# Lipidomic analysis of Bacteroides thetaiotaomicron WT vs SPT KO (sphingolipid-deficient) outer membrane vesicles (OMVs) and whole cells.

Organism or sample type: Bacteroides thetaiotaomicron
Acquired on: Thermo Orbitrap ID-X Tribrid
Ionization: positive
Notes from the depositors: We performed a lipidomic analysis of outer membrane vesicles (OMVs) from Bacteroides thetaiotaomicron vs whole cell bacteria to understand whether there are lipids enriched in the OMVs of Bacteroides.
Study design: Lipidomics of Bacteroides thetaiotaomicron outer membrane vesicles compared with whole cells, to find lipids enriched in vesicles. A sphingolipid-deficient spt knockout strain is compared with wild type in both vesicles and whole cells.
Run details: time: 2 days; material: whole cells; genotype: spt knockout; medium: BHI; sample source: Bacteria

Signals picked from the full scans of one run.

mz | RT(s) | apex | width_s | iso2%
918.729 | 806 | 6.9e4 | 32 | -
722.766 | 806 | 6.3e4 | 39 | -
689.769 | 806 | 6.0e4 | 7 | -
619.810 | 806 | 5.9e4 | 17 | -
776.738 | 806 | 1.1e5 | 29 | -
790.753 | 806 | 9.4e4 | 23 | -
713.780 | 806 | 5.3e4 | 3 | -
400.879 | 807 | 3.5e5 | 256 | -
597.809 | 807 | 9.8e4 | 30 | -
771.775 | 807 | 8.2e4 | 44 | -
487.858 | 807 | 7.7e4 | 36 | -
832.743 | 807 | 5.6e4 | 2 | -
789.766 | 807 | 4.9e4 | 2 | -
324.952 | 807 | 2.2e5 | 127 | -
232.928 | 807 | 2.0e5 | 2 | -
584.868 | 807 | 1.5e5 | 46 | -
511.836 | 807 | 9.3e4 | 9 | -
703.788 | 807 | 8.9e4 | 28 | -
311.940 | 807 | 7.2e4 | 37 | -
640.814 | 807 | 5.1e4 | 4 | -
390.917 | 808 | 2.3e5 | 48 | -
560.830 | 808 | 9.4e4 | 33 | -
200.938 | 808 | 7.8e4 | 55 | -
237.079 | 808 | 6.0e4 | 60 | -
782.813 | 808 | 5.3e4 | 8 | -
327.078 | 808 | 5.0e4 | 11 | -
489.853 | 808 | 1.1e5 | 33 | -
604.817 | 808 | 7.4e4 | 35 | -
1293.955 | 808 | 5.9e4 | 3 | -
680.827 | 808 | 5.2e4 | 17 | -
757.757 | 808 | 5.0e4 | 5 | -
441.898 | 808 | 1.0e5 | 38 | -
751.770 | 808 | 6.1e4 | 4 | -
655.965 | 808 | 5.8e4 | 12 | -
628.819 | 808 | 5.8e4 | 2 | -
427.282 | 808 | 5.4e4 | 23 | -
1037.684 | 808 | 5.0e4 | 4 | -
576.815 | 809 | 1.4e5 | 23 | -
677.785 | 809 | 6.8e4 | 6 | -
829.748 | 809 | 6.2e4 | 11 | -
683.782 | 809 | 6.0e4 | 4 | -
442.868 | 809 | 5.3e4 | 5 | -
638.840 | 809 | 2.1e5 | 62 | -
859.606 | 809 | 1.7e5 | 69 | -
563.815 | 809 | 1.1e5 | 12 | -
628.794 | 809 | 7.6e4 | 23 | -
864.708 | 809 | 7.5e4 | 19 | -
336.913 | 809 | 7.1e4 | 48 | -
625.827 | 809 | 6.3e4 | 28 | -
596.829 | 809 | 5.7e4 | 2 | -
748.764 | 810 | 1.7e5 | 30 | -
870.724 | 810 | 1.7e5 | 28 | -
583.822 | 810 | 1.2e5 | 19 | -
822.769 | 810 | 1.2e5 | 29 | -
1271.972 | 810 | 1.2e5 | 20 | -
218.911 | 810 | 9.1e4 | 44 | -
714.825 | 810 | 8.0e4 | 42 | -
300.914 | 810 | 7.7e4 | 36 | -
283.908 | 810 | 7.4e4 | 40 | -
824.742 | 810 | 7.3e4 | 3 | -
765.759 | 810 | 5.6e4 | 9 | -
546.814 | 810 | 5.0e4 | 14 | -
552.837 | 810 | 1.0e5 | 28 | -
708.750 | 810 | 7.3e4 | 47 | -
1068.670 | 810 | 6.1e4 | 15 | -
314.930 | 810 | 6.0e4 | 10 | -
570.458 | 810 | 5.2e4 | 27 | -
460.927 | 810 | 5.0e4 | 11 | -
692.812 | 810 | 2.4e5 | 53 | -
660.795 | 810 | 1.8e5 | 73 | -
229.937 | 810 | 1.3e5 | 51 | -
578.792 | 810 | 1.2e5 | 37 | -
518.843 | 810 | 1.0e5 | 20 | -
878.722 | 810 | 8.8e4 | 31 | -
758.777 | 810 | 7.9e4 | 5 | -
514.844 | 810 | 6.6e4 | 22 | -
647.811 | 810 | 6.5e4 | 25 | -
844.725 | 811 | 1.4e5 | 50 | -
330.896 | 811 | 1.0e5 | 47 | -
1310.924 | 811 | 6.8e4 | 12 | -
686.794 | 811 | 3.2e5 | 45 | -
714.767 | 811 | 2.1e5 | 102 | -
808.754 | 811 | 2.0e5 | 37 | -
456.864 | 811 | 1.1e5 | 60 | -
430.872 | 811 | 1.0e5 | 49 | -
398.884 | 811 | 9.8e4 | 43 | -
478.826 | 811 | 7.1e4 | 40 | -
804.769 | 811 | 7.0e4 | 12 | -
792.746 | 811 | 6.6e4 | 11 | -
322.952 | 811 | 6.5e4 | 34 | -
742.769 | 811 | 5.8e4 | 7 | -
522.897 | 811 | 1.3e5 | 67 | -
438.379 | 811 | 1.3e5 | 194 | -
628.818 | 811 | 7.5e4 | 9 | -
926.728 | 811 | 7.0e4 | 11 | -
860.733 | 811 | 6.5e4 | 5 | -
549.841 | 811 | 5.6e4 | 9 | -
454.910 | 812 | 3.1e5 | 85 | -
454.867 | 812 | 2.6e5 | 270 | -
232.928 | 812 | 2.3e5 | 5 | -
446.911 | 812 | 2.1e5 | 91 | -
598.825 | 812 | 1.9e5 | 142 | -
706.827 | 812 | 1.2e5 | 25 | -
858.741 | 812 | 1.2e5 | 24 | -
946.710 | 812 | 1.1e5 | 24 | -
612.840 | 812 | 9.7e4 | 42 | -
696.782 | 812 | 9.5e4 | 37 | -
348.869 | 812 | 8.9e4 | 21 | -
268.926 | 812 | 8.2e4 | 42 | -
906.696 | 812 | 7.0e4 | 27 | -
381.898 | 812 | 6.9e4 | 92 | -
920.711 | 812 | 6.8e4 | 22 | -
699.790 | 812 | 6.8e4 | 28 | -
311.098 | 812 | 6.7e4 | 68 | -
724.786 | 812 | 6.5e4 | 3 | -
525.851 | 812 | 6.1e4 | 27 | -
901.732 | 812 | 5.6e4 | 5 | -
789.763 | 812 | 5.4e4 | 4 | -
802.787 | 812 | 5.4e4 | 9 | -
771.752 | 812 | 5.3e4 | 7 | -
687.292 | 812 | 4.9e4 | 3 | -
785.763 | 812 | 4.9e4 | 5 | -
635.800 | 812 | 8.4e4 | 25 | -
833.745 | 812 | 7.5e4 | 19 | -
626.797 | 812 | 7.1e4 | 26 | -
805.745 | 812 | 6.3e4 | 18 | -
689.769 | 812 | 5.5e4 | 5 | -
573.806 | 812 | 5.2e4 | 3 | -
504.845 | 812 | 5.2e4 | 6 | -
449.886 | 812 | 4.9e4 | 2 | -
460.854 | 812 | 4.8e4 | 3 | -
332.892 | 813 | 2.9e5 | 164 | -
448.834 | 813 | 2.0e5 | 122 | -
274.975 | 813 | 1.8e5 | 109 | -
884.739 | 813 | 1.3e5 | 27 | -
690.789 | 813 | 8.7e4 | 12 | -
646.838 | 813 | 8.1e4 | 39 | -
506.858 | 813 | 7.7e4 | 26 | -
898.755 | 813 | 6.4e4 | 4 | -
826.740 | 813 | 6.4e4 | 15 | -
832.744 | 813 | 5.7e4 | 5 | -
752.758 | 813 | 5.4e4 | 8 | -
607.826 | 813 | 5.4e4 | 7 | -
625.812 | 813 | 5.2e4 | 8 | -
237.164 | 813 | 5.2e4 | 6 | -
734.775 | 813 | 5.2e4 | 9 | -
740.766 | 813 | 3.1e5 | 50 | -
452.870 | 813 | 2.9e5 | 274 | -
476.865 | 813 | 1.3e5 | 107 | -
644.802 | 813 | 1.1e5 | 18 | -
308.936 | 813 | 8.8e4 | 37 | -
730.776 | 813 | 8.4e4 | 37 | -
685.804 | 813 | 7.2e4 | 17 | -
815.762 | 813 | 6.6e4 | 2 | -
810.785 | 813 | 5.7e4 | 5 | -
679.799 | 813 | 5.6e4 | 2 | -
571.856 | 813 | 5.4e4 | 11 | -
672.779 | 813 | 3.3e5 | 47 | -
632.823 | 813 | 1.9e5 | 40 | -
700.810 | 813 | 1.7e5 | 41 | -
456.317 | 813 | 1.4e5 | 99 | -
359.895 | 813 | 1.3e5 | 39 | -
830.768 | 813 | 1.1e5 | 18 | -
795.754 | 813 | 8.7e4 | 34 | -
774.760 | 813 | 7.9e4 | 14 | -
638.811 | 813 | 7.7e4 | 30 | -
648.801 | 813 | 7.3e4 | 4 | -
336.886 | 813 | 5.1e4 | 4 | -
1055.672 | 813 | 5.1e4 | 5 | -
516.880 | 814 | 2.1e5 | 52 | -
462.850 | 814 | 2.1e5 | 124 | -
630.841 | 814 | 1.5e5 | 53 | -
482.882 | 814 | 1.2e5 | 176 | -
1000.682 | 814 | 8.6e4 | 16 | -
532.830 | 814 | 8.1e4 | 31 | -
590.885 | 814 | 6.0e4 | 10 | -
825.744 | 814 | 5.9e4 | 8 | -
683.782 | 814 | 5.8e4 | 2 | -
539.838 | 814 | 5.3e4 | 7 | -
509.885 | 814 | 5.3e4 | 33 | -
530.837 | 814 | 2.7e5 | 130 | -
647.811 | 814 | 7.4e4 | 13 | -
1293.953 | 814 | 5.5e4 | 8 | -
781.768 | 814 | 5.0e4 | 2 | -
302.938 | 815 | 3.0e5 | 162 | -
604.791 | 815 | 2.6e5 | 44 | -
576.869 | 815 | 1.5e5 | 49 | -
768.798 | 815 | 1.2e5 | 38 | -
641.794 | 815 | 9.9e4 | 23 | -
250.178 | 815 | 9.0e4 | 67 | -
842.748 | 815 | 5.0e4 | 2 | -
618.807 | 815 | 3.5e5 | 37 | -
1006.838 | 815 | 3.0e5 | 5 | 32
521.852 | 815 | 8.3e4 | 28 | -
243.952 | 815 | 7.4e4 | 43 | -
706.773 | 815 | 6.9e4 | 7 | -
570.823 | 815 | 6.9e4 | 8 | -
687.798 | 815 | 6.7e4 | 16 | -
316.881 | 815 | 6.1e4 | 20 | -
907.726 | 815 | 5.7e4 | 2 | -
